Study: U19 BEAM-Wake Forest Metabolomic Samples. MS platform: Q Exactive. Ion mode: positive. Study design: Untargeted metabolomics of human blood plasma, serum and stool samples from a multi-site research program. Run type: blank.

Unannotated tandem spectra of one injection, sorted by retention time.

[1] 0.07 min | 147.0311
{"peaks": [[64.9276, 8], [71.9296, 4], [78.9972, 8], [87.0441, 5], [89.9399, 23], [97.0077, 19], [101.1155, 4], [105.9538, 12], [107.9505, 22], [120.0239, 10], [121.9665, 8], [122.0196, 7], [123.9647, 42], [124.0152, 100], [125.9612, 9], [130.0083, 18], [130.9668, 50], [142.0259, 4]]}

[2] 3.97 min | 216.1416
{"peaks": [[80.9480, 100], [81.0700, 2], [90.9766, 29], [92.0526, 9], [122.0634, 3], [122.8702, 2], [128.9508, 2], [176.1469, 8], [176.9720, 8], [216.1415, 59]]}

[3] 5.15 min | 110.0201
{"peaks": [[69.0451, 4], [71.9405, 3], [72.9374, 3], [74.9979, 6], [77.9989, 36], [87.0041, 100], [87.0472, 2], [88.0042, 15], [90.9477, 3], [96.0093, 6], [97.0097, 4], [105.0034, 2]]}

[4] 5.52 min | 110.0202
{"peaks": [[69.0451, 5], [71.9405, 3], [72.9374, 3], [74.9979, 7], [77.9990, 24], [86.0065, 4], [87.0041, 100], [88.0043, 17], [96.0093, 7], [97.0096, 5], [105.0034, 2]]}

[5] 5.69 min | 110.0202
{"peaks": [[69.0451, 4], [71.9405, 2], [72.9374, 3], [74.9979, 5], [77.9990, 25], [86.0065, 3], [87.0042, 100], [88.0043, 16], [90.9478, 3], [96.0094, 7], [97.0096, 5]]}

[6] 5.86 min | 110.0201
{"peaks": [[69.0450, 5], [71.9405, 2], [72.9374, 4], [74.9978, 7], [77.9989, 24], [86.0065, 2], [87.0041, 100], [88.0043, 16], [90.9477, 3], [96.0094, 6], [97.0096, 7]]}

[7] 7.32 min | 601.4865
{"peaks": [[73.0990, 6], [139.9364, 5], [177.2068, 6], [197.0125, 7], [210.9923, 8], [213.0065, 12], [214.9861, 40], [215.9852, 9], [229.0015, 100], [230.0012, 10], [230.9808, 8], [231.2348, 6], [232.9962, 9], [247.0116, 12], [281.1053, 6], [363.1115, 5], [488.9614, 5], [601.4860, 8]]}

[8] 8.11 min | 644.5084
{"peaks": [[157.0148, 3], [173.0100, 3], [183.0128, 10], [199.0079, 100], [200.0078, 9], [201.0149, 3], [201.0233, 14], [216.9812, 3], [217.0181, 4], [230.9975, 7], [267.1069, 3], [283.1014, 15], [284.1030, 4], [285.1167, 4], [351.2004, 4], [429.0861, 3], [621.4926, 3], [641.5865, 3]]}

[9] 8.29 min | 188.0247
{"peaks": [[103.9557, 15], [105.9538, 11], [105.9714, 14], [106.9046, 23], [116.9519, 11], [118.9495, 13], [121.9664, 50], [121.9730, 14], [123.9646, 52], [123.9821, 30], [146.9980, 100], [147.9313, 15], [148.9961, 32], [164.9834, 28], [164.9911, 27], [165.0085, 100], [167.0066, 33], [175.0041, 23]]}

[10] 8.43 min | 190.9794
{"peaks": [[100.0243, 8], [103.9557, 9], [105.9539, 13], [105.9631, 100], [107.9600, 33], [110.0089, 20], [113.9639, 15], [121.9664, 41], [123.0919, 8], [123.9647, 48], [128.0196, 71], [144.9826, 7], [146.9808, 7], [149.9528, 33], [151.0295, 10], [151.9498, 8], [166.9816, 11], [167.9633, 12]]}

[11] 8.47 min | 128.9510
{"peaks": [[77.0013, 2], [77.9989, 31], [86.0065, 6], [87.0041, 100], [96.0093, 4], [111.9685, 5], [113.9639, 70]]}

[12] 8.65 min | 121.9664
{"peaks": [[56.9653, 22], [61.0077, 4], [62.9295, 19], [70.0129, 47], [79.0181, 100], [88.0232, 27], [103.9557, 7], [121.9664, 24]]}
